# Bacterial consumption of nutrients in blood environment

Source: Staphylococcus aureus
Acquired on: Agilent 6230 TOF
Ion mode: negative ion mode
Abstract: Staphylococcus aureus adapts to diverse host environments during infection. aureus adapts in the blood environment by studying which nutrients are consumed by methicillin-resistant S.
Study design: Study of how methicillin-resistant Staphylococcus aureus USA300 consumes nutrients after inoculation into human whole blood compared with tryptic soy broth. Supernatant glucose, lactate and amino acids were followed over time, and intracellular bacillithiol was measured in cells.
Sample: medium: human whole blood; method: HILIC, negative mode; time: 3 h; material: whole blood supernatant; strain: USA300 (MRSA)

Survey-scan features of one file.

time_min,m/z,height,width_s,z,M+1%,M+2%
0.56,130.956,3.7e4,13,-,-,-
0.72,399.947,5.5e4,6,1,39,73
0.74,203.000,5.0e5,12,1,10,-
0.74,452.059,2.0e5,8,1,30,49
0.74,362.966,1.3e5,14,1,21,22
0.74,506.163,1.3e5,13,1,28,14
0.74,199.005,1.2e5,11,1,8,-
0.74,204.984,1.1e5,12,-,-,-
0.74,520.166,7.2e4,12,1,43,33
0.74,307.049,6.4e4,15,1,20,-
0.74,217.013,6.1e4,8,-,-,-
0.74,648.342,4.0e4,14,1,37,-
0.74,215.003,3.9e4,12,1,14,-
0.76,187.005,1.5e7,13,1,10,7
0.76,172.990,1.3e6,11,1,8,6
0.76,1108.008,4.4e5,15,1,29,13
0.76,212.001,3.7e5,7,-,-,-
0.76,397.002,2.2e5,13,1,21,-
0.76,245.047,1.8e5,9,-,-,-
0.76,392.046,1.3e5,11,1,18,-
0.76,244.906,1.1e5,12,-,-,-
0.76,246.905,1.1e5,12,1,11,-
0.76,220.942,7.2e4,12,-,-,-
0.76,213.013,6.1e4,10,-,-,-
0.76,412.979,5.0e4,13,-,-,-
0.76,222.940,4.9e4,11,1,9,19
0.76,273.006,4.3e4,14,-,-,-
0.76,107.049,4.2e4,13,-,-,-
0.76,254.988,3.8e4,5,-,-,-
0.77,230.011,1.3e5,14,-,-,-
0.77,369.171,7.1e4,13,1,22,-
0.77,367.157,5.7e4,12,1,23,-
0.77,421.998,4.7e4,13,-,-,-
0.77,1093.992,4.3e4,14,1,31,-
0.79,126.921,2.1e5,20,-,-,-
0.79,512.267,9.1e4,13,1,31,10
0.81,124.923,2.0e5,20,-,-,-
0.84,178.841,1.8e5,9,1,11,97
0.84,498.006,7.1e4,9,-,-,-
0.84,496.009,5.9e4,9,1,34,-
0.86,375.020,1.7e5,11,1,18,13
0.86,241.756,8.7e4,23,-,-,-
0.86,243.755,7.3e4,22,-,-,-
0.86,498.095,4.5e4,11,1,29,19
0.86,266.963,4.5e4,10,-,-,-
0.87,504.172,5.3e5,14,1,28,-
0.87,490.156,1.5e5,14,1,27,-
0.87,647.339,8.3e4,14,-,-,-
0.91,398.080,1.5e5,10,1,21,-
0.91,396.083,1.5e5,10,-,-,-
0.91,510.252,4.4e4,12,-,-,-
0.91,239.758,4.2e4,23,-,-,-
0.92,999.919,5.7e4,24,1,20,108
0.94,124.982,4.4e5,17,-,-,-
0.96,982.989,2.0e5,13,1,23,-
0.97,675.412,4.3e5,9,1,40,65
0.97,595.491,3.6e5,10,1,39,13
0.97,593.475,3.1e5,9,1,41,-
0.97,673.399,2.6e5,9,1,40,-
0.97,539.428,2.1e5,9,1,37,-
0.97,527.266,1.5e5,9,1,48,-
0.97,159.970,1.3e5,10,-,-,-
0.97,529.276,1.3e5,9,1,33,-
0.97,591.457,1.2e5,9,1,39,-
0.97,655.387,1.2e5,10,1,40,-
0.97,671.386,1.0e5,10,1,39,-
0.97,599.324,1.0e5,9,1,36,-
0.97,575.461,9.7e4,10,1,41,-
0.97,525.255,9.3e4,9,1,33,-
0.97,575.319,9.1e4,9,1,33,-
0.97,153.017,8.9e4,7,-,-,-
0.97,647.383,8.1e4,8,1,38,-
0.97,573.446,8.0e4,10,1,42,-
0.97,649.391,7.7e4,9,1,40,-
0.97,527.341,7.4e4,9,1,44,-
0.97,529.354,7.3e4,9,1,36,-
0.97,447.341,7.2e4,9,-,-,-
0.97,653.386,7.2e4,10,-,-,-
0.97,567.457,7.1e4,10,1,38,-
0.97,557.427,5.9e4,7,-,-,-
0.97,555.384,5.4e4,9,1,39,-
0.97,445.327,5.4e4,9,1,35,-
0.97,611.446,4.7e4,12,-,-,-
0.97,555.290,4.4e4,9,1,40,-
0.97,209.807,4.1e4,5,-,-,-
0.97,553.374,4.1e4,7,-,-,-
0.97,549.444,3.9e4,9,-,-,-
0.97,553.285,3.8e4,10,-,-,-
0.97,589.442,3.8e4,10,1,45,-
0.99,161.984,5.8e5,8,1,7,6
0.99,619.351,2.7e5,9,1,36,69
0.99,545.279,1.8e5,9,1,32,-
0.99,547.291,1.8e5,9,1,30,-
0.99,537.412,1.6e5,9,1,37,-
0.99,617.339,1.5e5,9,1,36,-
0.99,657.398,1.2e5,9,1,37,-
0.99,543.269,1.2e5,9,1,31,-
0.99,563.289,1.1e5,8,1,31,-
0.99,549.299,1.0e5,9,1,36,-
0.99,601.338,9.8e4,9,-,-,-
0.99,573.307,9.8e4,9,1,36,-
0.99,591.322,9.1e4,9,1,35,74
0.99,256.876,9.1e4,9,-,-,-
0.99,571.300,9.0e4,9,1,33,-
0.99,503.336,8.9e4,11,1,34,-
0.99,271.988,8.9e4,14,-,-,-
0.99,465.353,8.9e4,8,1,31,-
0.99,254.878,8.2e4,10,-,-,-
0.99,637.380,8.1e4,10,1,37,93
0.99,565.298,7.8e4,8,1,29,37
0.99,463.340,7.7e4,10,1,34,-
0.99,631.430,7.4e4,7,-,-,-
0.99,659.410,7.3e4,10,1,38,42
0.99,531.284,7.1e4,9,1,36,-
0.99,597.318,7.0e4,9,1,36,-
0.99,561.280,6.9e4,8,-,-,-
0.99,603.351,6.9e4,8,1,36,60
0.99,467.366,6.7e4,9,-,-,-
0.99,254.980,6.6e4,22,-,-,-
0.99,589.306,6.6e4,9,1,36,-
0.99,519.394,6.6e4,9,-,-,-
0.99,577.478,6.5e4,10,1,37,-
0.99,505.314,6.5e4,9,1,29,-
0.99,575.393,6.4e4,7,-,-,-
0.99,541.261,6.4e4,9,1,35,-
0.99,517.268,6.3e4,9,-,-,-
0.99,521.295,6.2e4,7,1,32,-
0.99,517.382,6.0e4,9,1,37,-
0.99,461.333,5.8e4,9,-,-,-
0.99,629.443,5.7e4,10,-,-,-
0.99,535.393,5.7e4,8,-,-,-
0.99,531.368,5.7e4,9,1,35,-
0.99,471.206,5.5e4,16,-,-,-
0.99,629.368,5.4e4,10,-,-,-
0.99,615.327,5.4e4,9,1,37,-
0.99,521.409,5.4e4,9,1,36,-
0.99,577.326,5.3e4,10,-,-,-
0.99,573.375,5.3e4,10,1,45,-
0.99,401.240,5.1e4,8,-,-,-
0.99,569.290,5.1e4,9,-,-,-
0.99,473.211,4.9e4,8,-,-,-
0.99,337.234,4.8e4,8,-,-,-
0.99,237.984,4.6e4,31,-,-,-
0.99,535.273,4.5e4,6,-,-,-
0.99,587.300,4.5e4,5,-,-,-
0.99,645.372,4.3e4,9,1,35,-
0.99,427.258,4.3e4,9,-,-,-
0.99,495.311,4.2e4,7,1,41,-
0.99,533.375,4.1e4,7,1,39,-
0.99,635.374,4.1e4,10,1,39,-
0.99,445.189,4.0e4,6,-,-,-
0.99,537.276,4.0e4,8,-,-,-
0.99,651.407,4.0e4,8,1,40,-
0.99,627.355,4.0e4,9,1,41,-
0.99,515.263,3.9e4,8,-,-,-
0.99,583.322,3.9e4,5,-,-,-
0.99,523.302,3.9e4,9,-,-,-
0.99,479.328,3.8e4,7,-,-,-
1.01,78.918,8.1e5,23,-,-,-
1.01,80.916,8.0e5,23,-,-,-
1.01,176.900,2.1e5,9,-,-,-
1.01,289.994,1.3e5,7,-,-,-
1.01,519.266,7.7e4,8,-,-,-
1.01,355.203,7.5e4,8,-,-,-
1.01,287.995,6.7e4,8,-,-,-
1.01,486.295,6.7e4,8,-,-,-
1.01,291.992,6.7e4,9,-,-,-
1.01,277.142,6.6e4,6,-,-,-
1.01,246.041,5.4e4,5,-,-,-
1.01,539.265,5.1e4,10,1,31,-
1.01,401.152,5.0e4,6,-,-,-
1.01,234.988,5.0e4,12,-,-,-
1.01,206.787,4.8e4,11,-,-,-
1.01,399.150,4.7e4,6,-,-,-
1.01,307.201,4.3e4,8,-,-,-
1.01,613.450,4.0e4,11,-,-,-
1.02,329.151,9.3e5,8,1,21,37
1.02,373.101,7.5e5,5,1,19,102
1.02,178.898,2.1e5,9,-,-,-
1.02,356.172,1.4e5,5,-,-,-
1.02,218.964,1.3e5,8,-,-,-
1.02,293.173,1.1e5,8,1,22,-
1.02,174.838,1.1e5,13,-,-,-
1.02,172.841,9.4e4,14,-,-,-
1.02,253.142,6.0e4,9,-,-,-
1.02,220.961,4.7e4,9,-,-,-
1.04,275.035,1.1e5,7,-,-,-
1.04,269.136,7.2e4,7,-,-,-
1.06,183.041,9.5e4,5,-,-,-
1.06,228.986,7.7e4,9,-,-,-
1.06,499.318,5.9e4,9,1,36,-
1.06,509.362,5.2e4,8,-,-,-
1.06,160.840,4.3e4,11,-,-,-
1.06,473.313,3.9e4,10,-,-,-
1.06,155.009,3.8e4,9,-,-,-
1.07,173.007,7.3e6,13,1,7,-
1.07,129.019,6.5e5,14,1,6,-
1.07,85.028,3.1e5,13,1,5,-
1.07,201.031,1.9e5,4,-,-,-
1.07,244.079,1.3e5,4,-,-,-
